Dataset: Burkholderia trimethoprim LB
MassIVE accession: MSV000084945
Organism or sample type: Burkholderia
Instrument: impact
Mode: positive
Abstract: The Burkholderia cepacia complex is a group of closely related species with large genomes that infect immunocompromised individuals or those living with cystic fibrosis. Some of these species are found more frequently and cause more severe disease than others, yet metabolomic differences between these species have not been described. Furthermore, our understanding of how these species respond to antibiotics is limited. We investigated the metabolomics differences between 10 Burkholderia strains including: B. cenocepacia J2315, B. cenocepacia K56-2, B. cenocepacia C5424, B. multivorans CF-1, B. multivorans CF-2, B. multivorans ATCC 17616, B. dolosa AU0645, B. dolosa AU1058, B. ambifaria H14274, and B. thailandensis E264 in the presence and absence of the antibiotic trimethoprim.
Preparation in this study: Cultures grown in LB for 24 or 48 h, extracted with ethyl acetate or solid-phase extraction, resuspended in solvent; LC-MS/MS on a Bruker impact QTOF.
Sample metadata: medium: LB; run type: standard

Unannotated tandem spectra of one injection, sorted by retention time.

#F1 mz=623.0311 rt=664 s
m/z (Th) = 623.0325; 540.0073; 477.9884; 393.9696; 331.9523
rel_int = 100.0; 92.0; 62.7; 45.2; 37.5

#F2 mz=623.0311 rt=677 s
m/z (Th) = 623.0321; 540.0046; 477.9876; 393.9699; 331.9530
rel_int = 100.0; 85.9; 36.6; 37.0; 28.1

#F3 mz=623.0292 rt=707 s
m/z (Th) = 623.0311; 540.0041; 477.9910; 475.9921; 455.9889; 393.9699
rel_int = 100.0; 80.5; 44.8; 41.1; 34.1; 45.7

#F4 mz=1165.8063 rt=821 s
m/z (Th) = 1165.8130; 590.4180; 577.4075; 576.4001; 449.3970; 436.3882; 435.3825; 422.3706; 421.3678; 343.3347; 230.0770; 156.0418; 129.0547
rel_int = 53.7; 20.4; 6.7; 22.3; 8.2; 25.8; 91.2; 26.0; 100.0; 5.5; 4.2; 17.0; 7.7

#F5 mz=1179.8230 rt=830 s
m/z (Th) = 1179.8265; 604.4341; 591.4195; 590.4171; 576.4037; 450.4027; 449.3978; 436.3863; 435.3823; 422.3700; 421.3683; 343.3361; 156.0413; 129.0535
rel_int = 47.0; 6.8; 5.2; 22.7; 7.1; 13.6; 41.9; 26.5; 100.0; 9.0; 35.0; 5.3; 14.7; 5.2

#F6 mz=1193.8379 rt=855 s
m/z (Th) = 1193.8428; 605.4384; 604.4346; 591.4237; 590.4172; 450.4026; 449.3990; 447.3835; 436.3870; 435.3842; 343.3363; 184.0744; 156.0422; 129.0545
rel_int = 57.8; 7.6; 21.5; 6.3; 14.6; 28.8; 100.0; 5.8; 24.2; 91.4; 5.3; 4.7; 16.9; 7.5

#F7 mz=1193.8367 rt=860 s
m/z (Th) = 1193.8439; 605.4396; 604.4326; 590.4175; 451.4038; 450.4032; 449.3988; 436.3866; 435.3823; 421.3672; 357.3525; 343.3335; 156.0421; 129.0537
rel_int = 51.5; 7.8; 17.2; 13.4; 4.7; 31.5; 100.0; 27.1; 82.3; 5.1; 4.8; 5.0; 14.0; 6.2

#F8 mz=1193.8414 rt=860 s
m/z (Th) = 1193.8435; 604.4359; 591.4292; 590.4166; 450.4008; 449.3991; 447.3828; 437.3914; 436.3867; 435.3829; 230.0806; 156.0416; 129.0547
rel_int = 66.9; 26.1; 7.7; 17.9; 32.3; 100.0; 6.5; 6.8; 30.7; 85.7; 4.6; 16.3; 10.0

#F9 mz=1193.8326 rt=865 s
m/z (Th) = 1193.8446; 605.4383; 604.4343; 591.4234; 590.4174; 450.4021; 449.3992; 447.3824; 436.3862; 435.3829; 357.3513; 230.0784; 156.0420; 129.0534
rel_int = 63.4; 7.2; 22.4; 7.5; 21.1; 27.2; 100.0; 7.5; 21.4; 88.5; 5.1; 5.5; 12.1; 7.6

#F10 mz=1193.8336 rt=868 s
m/z (Th) = 1193.8453; 605.4352; 604.4335; 591.4221; 590.4197; 450.4039; 449.3997; 447.3840; 437.3928; 436.3865; 435.3838; 357.3519; 156.0424; 129.0540
rel_int = 67.6; 7.6; 26.0; 6.5; 22.6; 32.1; 97.3; 6.7; 6.8; 31.0; 100.0; 6.2; 18.8; 10.2

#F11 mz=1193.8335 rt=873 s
m/z (Th) = 1193.8407; 605.4359; 604.4324; 591.4206; 590.4163; 450.4012; 449.3973; 437.3907; 436.3866; 435.3824; 357.3498; 230.0783; 156.0417; 129.0534
rel_int = 58.6; 7.3; 22.3; 5.7; 17.8; 29.4; 100.0; 4.9; 23.5; 77.0; 4.9; 5.0; 13.8; 5.9

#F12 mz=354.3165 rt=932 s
m/z (Th) = 354.3184; 332.3065; 331.3036; 314.2950; 313.2929; 295.2817; 117.0731; 113.0777; 101.0410; 99.0620; 97.0468; 85.0459; 77.0047; 75.0251
rel_int = 58.2; 26.3; 100.0; 18.8; 85.4; 28.0; 19.0; 34.1; 32.1; 64.9; 17.8; 20.1; 21.0; 29.9

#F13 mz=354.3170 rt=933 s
m/z (Th) = 354.3171; 332.3040; 331.3015; 314.2940; 313.2907; 295.2806; 129.0722; 113.0769; 101.0404; 99.0614; 97.0460; 85.0458; 77.0040; 75.0250
rel_int = 44.0; 20.0; 100.0; 18.5; 72.1; 29.7; 15.1; 35.5; 32.2; 60.9; 16.2; 24.6; 21.8; 29.8
